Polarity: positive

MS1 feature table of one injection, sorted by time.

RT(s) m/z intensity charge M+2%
737 380.350 1.8e1 - -
737 394.358 1.8e1 - -
737 128.957 1.7e1 - -
737 459.344 1.4e1 - -
738 139.997 4.0e1 - -
739 600.474 1.8e1 - -
739 142.997 1.2e1 - -
739 125.971 1.0e1 - -
739 421.280 1.2e1 - -
741 182.978 3.5e1 - -
741 512.433 2.3e1 - -
741 415.241 2.4e1 - -
741 141.002 1.9e1 - -
742 112.521 2.2e1 - -
742 349.305 1.7e1 - -
743 480.318 6.1e1 - -
743 139.992 3.9e1 - -
743 327.251 1.1e1 - -
744 100.014 1.8e1 - -
744 143.967 3.6e1 - -
745 186.980 2.2e1 - -
745 341.362 1.0e1 - -
745 115.971 2.4e1 - -
746 184.993 4.2e1 - -
746 556.455 2.9e1 - -
746 433.238 2.1e1 - -
746 101.515 1.0e1 - -
746 130.974 9.2e0 - -
747 600.472 1.8e1 - -
749 139.994 5.1e1 - -
749 113.017 2.5e1 - -
749 137.978 1.3e1 - -
749 394.357 1.1e1 - -
750 340.370 3.2e1 - -
750 140.997 2.4e1 - -
750 433.244 2.4e1 - -
750 517.387 2.3e1 - -
750 201.006 1.1e1 - -
750 113.968 3.4e1 - -
750 101.077 1.1e1 - -
751 480.325 3.9e1 1 -
751 149.028 3.2e1 - -
751 144.989 1.2e1 - -
751 117.970 8.6e0 - -
752 407.343 1.2e1 - -
754 182.977 4.2e1 - -
754 223.994 2.1e1 - -
754 154.969 1.6e1 - -
754 139.995 5.6e1 - -
754 556.459 3.0e1 1 -
755 517.371 2.5e1 - -
755 113.020 2.2e1 - -
755 513.428 2.2e1 - -
756 115.970 2.5e1 - -
756 128.953 1.2e1 - -
756 430.339 1.4e1 - -
756 412.224 8.3e0 - -
757 101.079 1.5e1 - -
758 512.425 4.8e1 - -
759 137.970 1.5e1 - -
759 512.432 4.9e1 - -
760 496.427 1.6e1 - -
760 143.965 4.2e1 - -
761 113.971 3.3e1 - -
761 282.928 1.2e1 - -
761 128.959 1.1e1 - -
761 158.970 2.5e1 - -
761 451.364 2.5e1 - -
761 430.336 2.4e1 - -
761 433.250 1.6e1 - -
761 165.994 1.6e1 - -
762 565.224 2.1e1 - -
762 438.384 2.0e1 - -
762 471.259 1.4e1 - -
763 149.032 2.4e1 - -
763 156.996 1.6e1 - -
763 491.285 3.8e1 - -
763 438.393 2.4e1 - -
764 509.298 5.8e1 - -
764 338.292 4.9e1 - -
764 468.397 4.6e1 - -
764 140.957 9.3e0 - -
764 338.286 4.6e1 - -
764 517.372 2.9e1 - -
764 115.969 2.5e1 - -
764 195.999 9.1e0 - -
765 101.076 1.8e1 - -
765 604.210 9.1e0 - -
765 184.993 4.9e1 - -
765 182.979 3.5e1 - -
765 451.379 2.0e1 - -
765 149.028 1.3e1 - -
765 394.352 1.0e1 - -
766 243.894 2.3e1 - -
766 102.096 1.0e1 - -
766 407.344 3.3e1 - -
766 113.967 3.0e1 - -
766 154.998 1.7e1 - -
767 110.022 3.2e1 - -
767 223.996 2.2e1 - -
767 512.431 3.4e1 - -
767 144.985 1.1e1 - -
768 489.267 1.2e1 - -
768 128.956 1.1e1 - -
769 363.321 3.3e1 - -
769 153.963 9.1e0 - -
769 522.344 1.2e1 - -
770 394.360 1.9e1 - -
770 565.221 1.9e1 - -
770 137.964 9.1e0 - -
770 385.302 3.9e1 - -
770 492.284 9.8e0 - -
771 101.075 1.6e1 - -
771 100.014 1.4e1 - -
771 245.884 1.1e1 - -
771 186.983 3.3e1 - -
771 114.022 1.0e1 - -
771 101.014 1.0e1 - -
772 468.403 4.4e1 - -
772 158.965 2.0e1 - -
772 469.393 1.5e1 - -
772 143.962 3.0e1 - -
772 408.370 2.9e1 - -
773 141.005 2.2e1 - -
773 263.242 8.1e0 - -
773 468.396 2.6e1 - -
773 112.524 1.8e1 - -
773 201.017 1.2e1 - -
774 184.990 4.5e1 - -
774 614.488 1.5e1 - -
774 364.344 1.8e1 - -
774 145.964 1.7e1 - -
774 125.974 1.2e1 - -
775 144.990 1.1e1 - -
775 380.344 1.0e1 - -
775 386.311 1.5e1 - -
775 510.295 1.3e1 - -
775 185.990 1.2e1 - -
776 430.330 1.6e1 - -
776 563.206 1.2e1 - -
776 140.999 3.2e1 - -
776 394.366 2.5e1 - -
776 424.369 2.0e1 - -
776 438.381 1.3e1 - -
777 101.078 2.0e1 - -
777 102.097 1.1e1 - -
777 110.024 2.1e1 - -
777 149.029 1.2e1 - -
778 113.020 3.0e1 - -
778 341.283 2.2e1 - -
778 334.324 1.2e1 - -
779 491.291 1.5e1 - -
779 114.020 1.2e1 - -
779 141.965 4.7e1 - -
779 100.017 1.5e1 - -
779 117.970 1.2e1 - -
780 158.965 1.6e1 - -
780 565.203 1.1e1 - -
780 184.995 4.0e1 - -
780 429.328 3.6e1 - -
780 575.427 1.3e1 - -
780 943.539 1.1e1 - -
781 115.969 2.7e1 - -
781 223.994 2.5e1 - -
781 350.335 1.2e1 - -
782 509.308 3.2e1 - -
782 101.073 1.4e1 - -
782 570.476 2.2e1 - -
782 869.504 1.3e1 - -
782 419.272 1.0e1 - -
782 130.967 1.0e1 - -
783 339.296 2.0e1 - -
783 491.182 5.4e1 - -
784 141.969 5.5e1 - -
784 418.252 2.8e1 - -
784 363.325 2.0e1 - -
784 591.109 1.7e1 - -
784 457.237 2.6e1 - -
784 142.995 1.6e1 - -
785 353.277 1.4e1 - -
785 869.515 1.7e1 - -
786 102.096 9.0e0 - -
786 493.169 1.9e1 - -
786 165.994 1.8e1 - -
787 140.963 1.1e1 - -
787 418.265 2.7e1 - -
787 186.983 2.3e1 - -
787 114.018 1.1e1 - -
787 100.959 9.1e0 - -
788 531.402 3.2e1 - -
788 113.017 2.4e1 - -
788 158.968 1.7e1 - -
789 143.967 4.4e1 - -
789 263.245 3.8e1 - -
789 243.890 2.5e1 - -
789 319.293 1.1e1 - -
789 491.178 4.6e1 - -
789 575.425 1.5e1 - -
789 101.072 1.2e1 - -
790 137.975 1.4e1 - -
